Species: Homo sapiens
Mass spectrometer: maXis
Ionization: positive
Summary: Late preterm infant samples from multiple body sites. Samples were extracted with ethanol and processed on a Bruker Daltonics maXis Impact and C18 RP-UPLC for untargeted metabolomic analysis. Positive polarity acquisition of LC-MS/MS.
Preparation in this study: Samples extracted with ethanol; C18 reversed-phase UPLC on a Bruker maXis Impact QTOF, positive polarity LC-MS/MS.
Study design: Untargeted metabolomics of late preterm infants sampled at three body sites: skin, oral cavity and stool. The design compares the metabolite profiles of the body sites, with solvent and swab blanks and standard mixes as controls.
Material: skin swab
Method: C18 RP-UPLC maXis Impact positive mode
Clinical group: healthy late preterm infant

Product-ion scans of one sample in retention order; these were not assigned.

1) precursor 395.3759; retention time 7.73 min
95.088 (Intensität 227), 105.073 (Intensität 199), 107.088 (Intensität 223), 109.103 (Intensität 181), 119.089 (Intensität 181), 131.089 (Intensität 309), 133.104 (Intensität 445), 145.105 (Intensität 999), 147.119 (Intensität 441), 157.105 (Intensität 264), 159.120 (Intensität 994), 161.136 (Intensität 183), 173.136 (Intensität 227), 395.377 (Intensität 612)

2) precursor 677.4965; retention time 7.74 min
337.112 (Intensität 127), 338.116 (Intensität 24), 355.296 (Intensität 7), 365.145 (Intensität 299), 366.147 (Intensität 50), 675.434 (Intensität 9), 675.482 (Intensität 12), 677.496 (Intensität 999)

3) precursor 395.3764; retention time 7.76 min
95.089 (Intensität 217), 105.073 (Intensität 185), 107.089 (Intensität 191), 109.105 (Intensität 156), 117.073 (Intensität 192), 131.088 (Intensität 249), 133.103 (Intensität 416), 143.086 (Intensität 164), 145.104 (Intensität 999), 147.120 (Intensität 445), 157.105 (Intensität 219), 159.121 (Intensität 809), 173.136 (Intensität 286), 395.379 (Intensität 561)

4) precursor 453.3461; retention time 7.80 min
109.102 (Intensität 43), 163.115 (Intensität 85), 187.148 (Intensität 42), 205.165 (Intensität 194), 215.148 (Intensität 69), 229.162 (Intensität 168), 230.168 (Intensität 41), 233.156 (Intensität 136), 247.172 (Intensität 46), 395.218 (Intensität 54), 435.334 (Intensität 84), 436.354 (Intensität 38), 451.277 (Intensität 999), 453.347 (Intensität 172)

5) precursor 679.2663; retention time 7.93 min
337.112 (Intensität 539), 338.114 (Intensität 116), 365.144 (Intensität 999), 366.147 (Intensität 237), 677.496 (Intensität 469)

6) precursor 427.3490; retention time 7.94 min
95.091 (Intensität 32), 161.138 (Intensität 30), 179.071 (Intensität 43), 197.082 (Intensität 33), 225.081 (Intensität 47), 273.225 (Intensität 41), 311.303 (Intensität 26), 381.324 (Intensität 192), 382.323 (Intensität 39), 427.350 (Intensität 999)

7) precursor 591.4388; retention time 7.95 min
411.372 (Intensität 999), 412.375 (Intensität 318), 413.378 (Intensität 51), 429.382 (Intensität 45), 589.441 (Intensität 246)

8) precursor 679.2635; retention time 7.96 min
337.112 (Intensität 230), 338.114 (Intensität 47), 365.144 (Intensität 449), 366.147 (Intensität 106), 367.149 (Intensität 21), 677.496 (Intensität 999)

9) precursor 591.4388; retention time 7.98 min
393.360 (Intensität 34), 411.371 (Intensität 999), 412.376 (Intensität 336), 413.379 (Intensität 53), 429.382 (Intensität 30), 589.441 (Intensität 374), 591.444 (Intensität 35)

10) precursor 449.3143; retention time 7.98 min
447.315 (Intensität 100), 449.314 (Intensität 999)

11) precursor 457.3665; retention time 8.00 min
121.102 (Intensität 32), 133.105 (Intensität 36), 149.134 (Intensität 32), 175.152 (Intensität 59), 187.154 (Intensität 60), 215.144 (Intensität 35), 421.355 (Intensität 294), 422.357 (Intensität 120), 437.352 (Intensität 168), 438.355 (Intensität 54), 439.365 (Intensität 135), 440.368 (Intensität 44), 455.362 (Intensität 971), 457.360 (Intensität 999)

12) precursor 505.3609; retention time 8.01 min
337.173 (Intensität 12), 433.202 (Intensität 11), 502.392 (Intensität 159), 503.388 (Intensität 40), 505.362 (Intensität 999)

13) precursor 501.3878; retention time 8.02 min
109.106 (Intensität 19), 121.069 (Intensität 23), 156.078 (Intensität 17), 315.185 (Intensität 16), 455.366 (Intensität 22), 499.371 (Intensität 51), 501.386 (Intensität 999)

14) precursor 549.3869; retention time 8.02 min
233.081 (Intensität 19), 337.111 (Intensität 82), 545.420 (Intensität 27), 546.419 (Intensität 852), 547.375 (Intensität 114), 547.422 (Intensität 236), 549.388 (Intensität 999)

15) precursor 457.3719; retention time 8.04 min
121.105 (Intensität 41), 133.103 (Intensität 65), 135.118 (Intensität 61), 175.155 (Intensität 42), 185.135 (Intensität 44), 203.147 (Intensität 43), 215.148 (Intensität 59), 421.355 (Intensität 470), 422.358 (Intensität 164), 437.348 (Intensität 183), 438.353 (Intensität 56), 439.368 (Intensität 138), 440.368 (Intensität 63), 455.362 (Intensität 999)

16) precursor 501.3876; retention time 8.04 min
442.227 (Intensität 5), 498.289 (Intensität 14), 499.304 (Intensität 6), 499.382 (Intensität 16), 501.387 (Intensität 999)

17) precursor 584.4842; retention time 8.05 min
89.061 (Intensität 915), 133.087 (Intensität 999), 177.116 (Intensität 635), 267.160 (Intensität 408), 313.281 (Intensität 620), 337.113 (Intensität 526), 483.375 (Intensität 649), 484.375 (Intensität 374), 581.403 (Intensität 659)

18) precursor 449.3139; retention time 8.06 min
135.117 (Intensität 30), 447.314 (Intensität 79), 449.313 (Intensität 999)

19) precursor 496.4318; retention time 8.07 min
89.062 (Intensität 312), 133.087 (Intensität 191), 177.116 (Intensität 139), 283.185 (Intensität 204), 365.200 (Intensität 494), 383.147 (Intensität 157), 385.151 (Intensität 213), 393.198 (Intensität 138), 439.206 (Intensität 335), 441.218 (Intensität 654), 442.227 (Intensität 230), 493.335 (Intensität 999), 494.343 (Intensität 619), 494.576 (Intensität 377)

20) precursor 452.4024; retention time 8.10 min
149.061 (Intensität 115), 239.156 (Intensität 110), 389.345 (Intensität 173), 417.348 (Intensität 141), 421.360 (Intensität 120), 437.359 (Intensität 163), 449.312 (Intensität 999), 450.313 (Intensität 705)

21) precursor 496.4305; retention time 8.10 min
81.073 (Intensität 156), 121.068 (Intensität 171), 133.088 (Intensität 231), 365.201 (Intensität 311), 385.151 (Intensität 233), 439.213 (Intensität 228), 441.220 (Intensität 332), 493.339 (Intensität 999), 494.342 (Intensität 845), 494.586 (Intensität 177)

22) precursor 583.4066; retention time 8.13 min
267.164 (Intensität 47), 313.279 (Intensität 23), 337.118 (Intensität 25), 483.381 (Intensität 62), 580.396 (Intensität 42), 581.307 (Intensität 49), 581.403 (Intensität 42), 583.404 (Intensität 999)

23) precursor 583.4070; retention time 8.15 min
133.088 (Intensität 77), 189.116 (Intensität 29), 267.164 (Intensität 44), 337.107 (Intensität 45), 371.235 (Intensität 30), 483.377 (Intensität 43), 580.372 (Intensität 67), 581.387 (Intensität 54), 583.405 (Intensität 999)

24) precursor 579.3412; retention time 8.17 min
152.997 (Intensität 69), 162.982 (Intensität 58), 180.993 (Intensität 412), 199.003 (Intensität 85), 216.994 (Intensität 58), 219.008 (Intensität 93), 235.005 (Intensität 366), 237.057 (Intensität 113), 244.988 (Intensität 225), 263.000 (Intensität 999), 264.004 (Intensität 63), 291.071 (Intensität 55), 319.063 (Intensität 149), 449.202 (Intensität 85)

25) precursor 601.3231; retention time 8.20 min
177.033 (Intensität 37), 179.072 (Intensität 119), 259.040 (Intensität 163), 315.103 (Intensität 393), 316.107 (Intensität 58), 443.190 (Intensität 45), 471.186 (Intensität 110), 499.254 (Intensität 119), 501.268 (Intensität 49), 527.248 (Intensität 168), 528.253 (Intensität 41), 545.260 (Intensität 162), 546.263 (Intensität 42), 601.323 (Intensität 999)

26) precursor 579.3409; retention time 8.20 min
152.998 (Intensität 60), 162.983 (Intensität 58), 180.993 (Intensität 432), 199.004 (Intensität 95), 216.994 (Intensität 64), 219.009 (Intensität 82), 235.004 (Intensität 322), 237.057 (Intensität 92), 244.988 (Intensität 192), 263.000 (Intensität 999), 264.005 (Intensität 101), 319.064 (Intensität 136), 393.139 (Intensität 59), 449.203 (Intensität 82)

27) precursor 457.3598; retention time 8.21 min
127.043 (Intensität 57), 137.061 (Intensität 13), 149.062 (Intensität 14), 150.071 (Intensität 22), 153.020 (Intensität 49), 171.029 (Intensität 18), 187.149 (Intensität 14), 191.146 (Intensität 19), 199.029 (Intensität 124), 207.142 (Intensität 16), 217.038 (Intensität 21), 437.353 (Intensität 19), 455.358 (Intensität 32), 457.360 (Intensität 999)

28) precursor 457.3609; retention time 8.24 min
109.106 (Intensität 29), 127.043 (Intensität 71), 135.120 (Intensität 38), 149.063 (Intensität 68), 153.019 (Intensität 30), 171.029 (Intensität 32), 197.014 (Intensität 32), 199.026 (Intensität 144), 217.039 (Intensität 39), 421.348 (Intensität 26), 439.329 (Intensität 29), 441.339 (Intensität 26), 455.351 (Intensität 73), 457.360 (Intensität 999)

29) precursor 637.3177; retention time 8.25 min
147.120 (Intensität 62), 239.052 (Intensität 49), 325.204 (Intensität 33), 337.031 (Intensität 270), 338.033 (Intensität 30), 393.093 (Intensität 383), 394.098 (Intensität 69), 469.129 (Intensität 53), 525.191 (Intensität 328), 526.194 (Intensität 91), 581.255 (Intensität 999), 582.259 (Intensität 315), 583.261 (Intensität 66), 637.318 (Intensität 379)

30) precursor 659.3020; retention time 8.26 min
337.120 (Intensität 20), 656.452 (Intensität 27), 657.350 (Intensität 23), 657.468 (Intensität 256), 659.301 (Intensität 999)

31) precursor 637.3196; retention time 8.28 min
147.120 (Intensität 61), 239.052 (Intensität 49), 325.204 (Intensität 56), 337.031 (Intensität 297), 337.109 (Intensität 46), 393.094 (Intensität 382), 394.096 (Intensität 59), 469.124 (Intensität 50), 525.191 (Intensität 316), 526.194 (Intensität 101), 581.254 (Intensität 999), 582.258 (Intensität 311), 583.257 (Intensität 50), 637.317 (Intensität 367)

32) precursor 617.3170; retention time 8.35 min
259.039 (Intensität 111), 269.142 (Intensität 201), 315.102 (Intensität 212), 389.177 (Intensität 146), 393.977 (Intensität 142), 415.980 (Intensität 108), 455.996 (Intensität 150), 476.003 (Intensität 162), 477.999 (Intensität 272), 540.017 (Intensität 855), 558.023 (Intensität 180), 614.439 (Intensität 131), 615.447 (Intensität 149), 617.315 (Intensität 999)

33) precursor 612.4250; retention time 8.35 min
139.079 (Intensität 22), 259.040 (Intensität 26), 269.137 (Intensität 26), 275.035 (Intensität 22), 279.237 (Intensität 21), 283.271 (Intensität 56), 315.101 (Intensität 37), 317.168 (Intensität 40), 389.173 (Intensität 24), 543.245 (Intensität 23), 561.253 (Intensität 25), 609.353 (Intensität 25), 609.420 (Intensität 65), 612.427 (Intensität 999)

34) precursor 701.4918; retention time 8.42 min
337.110 (Intensität 19), 365.139 (Intensität 27), 699.448 (Intensität 18), 701.492 (Intensität 999)

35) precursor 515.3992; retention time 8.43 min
121.105 (Intensität 28), 477.344 (Intensität 56), 513.366 (Intensität 119), 515.400 (Intensität 999)

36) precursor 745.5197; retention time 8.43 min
337.108 (Intensität 27), 743.532 (Intensität 71), 745.520 (Intensität 999)

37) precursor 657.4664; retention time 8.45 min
310.285 (Intensität 12), 337.106 (Intensität 17), 338.113 (Intensität 18), 339.120 (Intensität 11), 655.434 (Intensität 34), 657.467 (Intensität 999)

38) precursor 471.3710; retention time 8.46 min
83.086 (Intensität 76), 215.191 (Intensität 41), 307.120 (Intensität 77), 363.174 (Intensität 52), 453.345 (Intensität 58), 455.357 (Intensität 49), 469.334 (Intensität 91), 469.371 (Intensität 173), 471.374 (Intensität 999)

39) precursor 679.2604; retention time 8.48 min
309.285 (Intensität 43), 337.111 (Intensität 452), 338.114 (Intensität 105), 365.141 (Intensität 999), 366.145 (Intensität 269), 367.151 (Intensität 42), 677.435 (Intensität 28), 677.474 (Intensität 30)

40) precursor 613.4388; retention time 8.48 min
317.176 (Intensität 55), 427.357 (Intensität 31), 610.365 (Intensität 14), 611.325 (Intensität 19), 611.418 (Intensität 122), 611.917 (Intensität 129), 613.439 (Intensität 999)

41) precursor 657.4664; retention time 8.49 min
337.106 (Intensität 42), 338.110 (Intensität 26), 340.116 (Intensität 26), 655.406 (Intensität 48), 655.440 (Intensität 57), 657.465 (Intensität 999)

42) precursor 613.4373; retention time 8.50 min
317.179 (Intensität 108), 427.369 (Intensität 42), 428.366 (Intensität 22), 561.381 (Intensität 22), 610.348 (Intensität 25), 610.403 (Intensität 21), 611.418 (Intensität 230), 611.915 (Intensität 223), 613.437 (Intensität 999)

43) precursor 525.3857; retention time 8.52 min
147.118 (Intensität 22), 163.112 (Intensität 21), 187.148 (Intensität 29), 203.177 (Intensität 26), 211.100 (Intensität 29), 313.276 (Intensität 46), 522.323 (Intensität 26), 522.362 (Intensität 27), 522.609 (Intensität 64), 523.370 (Intensität 146), 523.606 (Intensität 21), 525.383 (Intensität 999)

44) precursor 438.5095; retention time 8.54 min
173.135 (Intensität 31), 311.279 (Intensität 87), 312.286 (Intensität 38), 438.511 (Intensität 999)

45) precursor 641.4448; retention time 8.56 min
227.134 (Intensität 22), 305.167 (Intensität 18), 325.202 (Intensität 110), 326.209 (Intensität 21), 337.109 (Intensität 73), 338.112 (Intensität 25), 365.151 (Intensität 15), 447.317 (Intensität 15), 638.426 (Intensität 25), 639.404 (Intensität 23), 639.451 (Intensität 41), 641.445 (Intensität 999)

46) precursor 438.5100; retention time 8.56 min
121.103 (Intensität 29), 173.134 (Intensität 31), 311.278 (Intensität 99), 438.509 (Intensität 999)

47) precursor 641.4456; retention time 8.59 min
117.096 (Intensität 21), 149.063 (Intensität 16), 305.158 (Intensität 21), 325.204 (Intensität 93), 326.210 (Intensität 14), 337.111 (Intensität 72), 338.116 (Intensität 17), 638.426 (Intensität 15), 638.467 (Intensität 27), 639.394 (Intensität 33), 639.430 (Intensität 31), 641.447 (Intensität 999)

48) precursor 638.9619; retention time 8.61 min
117.092 (Intensität 249), 305.161 (Intensität 236), 325.203 (Intensität 999), 326.205 (Intensität 199), 337.113 (Intensität 619), 635.415 (Intensität 151), 635.454 (Intensität 267), 636.448 (Intensität 209), 637.420 (Intensität 700)

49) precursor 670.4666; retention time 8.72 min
325.200 (Intensität 50), 337.109 (Intensität 37), 365.138 (Intensität 107), 667.413 (Intensität 86), 667.520 (Intensität 125), 667.883 (Intensität 29), 668.418 (Intensität 50), 668.475 (Intensität 47), 668.532 (Intensität 69), 670.466 (Intensität 999)

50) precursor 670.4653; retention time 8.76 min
117.093 (Intensität 20), 325.205 (Intensität 15), 365.142 (Intensität 35), 447.297 (Intensität 16), 667.428 (Intensität 33), 667.517 (Intensität 58), 668.412 (Intensität 31), 668.527 (Intensität 21), 670.465 (Intensität 999)

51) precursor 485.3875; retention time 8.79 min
483.356 (Intensität 51), 485.390 (Intensität 999)

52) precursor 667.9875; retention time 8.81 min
117.094 (Intensität 351), 325.201 (Intensität 542), 365.141 (Intensität 999), 366.151 (Intensität 573), 407.212 (Intensität 300), 447.298 (Intensität 328), 505.338 (Intensität 335), 563.392 (Intensität 296), 664.490 (Intensität 464), 665.457 (Intensität 987), 665.520 (Intensität 878), 666.383 (Intensität 429), 666.474 (Intensität 515)

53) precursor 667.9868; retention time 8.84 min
175.141 (Intensität 353), 325.206 (Intensität 666), 337.109 (Intensität 313), 365.134 (Intensität 914), 366.142 (Intensität 378), 407.214 (Intensität 394), 505.344 (Intensität 382), 664.491 (Intensität 686), 665.499 (Intensität 999), 666.485 (Intensität 564)

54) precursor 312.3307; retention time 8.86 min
88.078 (Intensität 72), 95.052 (Intensität 37), 105.036 (Intensität 229), 135.084 (Intensität 46), 139.992 (Intensität 34), 149.062 (Intensität 609), 150.066 (Intensität 48), 310.319 (Intensität 42), 312.331 (Intensität 999)

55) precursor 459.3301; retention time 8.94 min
243.213 (Intensität 28), 411.365 (Intensität 68), 439.364 (Intensität 102), 440.365 (Intensität 27), 457.346 (Intensität 42), 459.330 (Intensität 999)

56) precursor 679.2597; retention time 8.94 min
79.065 (Intensität 23), 87.046 (Intensität 30), 108.089 (Intensität 62), 115.076 (Intensität 39), 117.093 (Intensität 38), 175.135 (Intensität 33), 337.107 (Intensität 469), 338.112 (Intensität 115), 365.141 (Intensität 999), 366.144 (Intensität 242), 367.151 (Intensität 39), 677.436 (Intensität 31), 677.460 (Intensität 35)

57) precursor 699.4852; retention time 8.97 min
87.044 (Intensität 14), 117.094 (Intensität 20), 175.138 (Intensität 13), 233.177 (Intensität 15), 300.294 (Intensität 10), 337.111 (Intensität 12), 447.296 (Intensität 22), 459.331 (Intensität 12), 505.339 (Intensität 21), 563.387 (Intensität 10), 696.423 (Intensität 15), 696.493 (Intensität 10), 697.479 (Intensität 28), 699.484 (Intensität 999)

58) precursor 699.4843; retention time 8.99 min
117.094 (Intensität 16), 175.136 (Intensität 28), 313.203 (Intensität 9), 337.110 (Intensität 14), 349.188 (Intensität 17), 389.253 (Intensität 18), 401.232 (Intensität 10), 447.297 (Intensität 13), 505.344 (Intensität 24), 563.382 (Intensität 14), 621.423 (Intensität 11), 696.482 (Intensität 12), 697.472 (Intensität 11), 699.486 (Intensität 999)

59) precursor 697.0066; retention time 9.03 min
117.093 (Intensität 117), 186.129 (Intensität 77), 355.307 (Intensität 164), 384.331 (Intensität 999), 385.332 (Intensität 147), 389.257 (Intensität 104), 401.232 (Intensität 78), 401.361 (Intensität 477), 447.299 (Intensität 163), 505.347 (Intensität 95), 665.606 (Intensität 268), 693.469 (Intensität 302), 694.467 (Intensität 237), 695.464 (Intensität 134)

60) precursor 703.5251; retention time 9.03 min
355.303 (Intensität 80), 365.142 (Intensität 245), 384.331 (Intensität 999), 385.335 (Intensität 290), 401.359 (Intensität 487), 402.361 (Intensität 190), 665.603 (Intensität 318), 666.611 (Intensität 152), 667.615 (Intensität 49), 699.481 (Intensität 62), 699.987 (Intensität 547), 700.488 (Intensität 470), 700.984 (Intensität 149), 701.524 (Intensität 198)
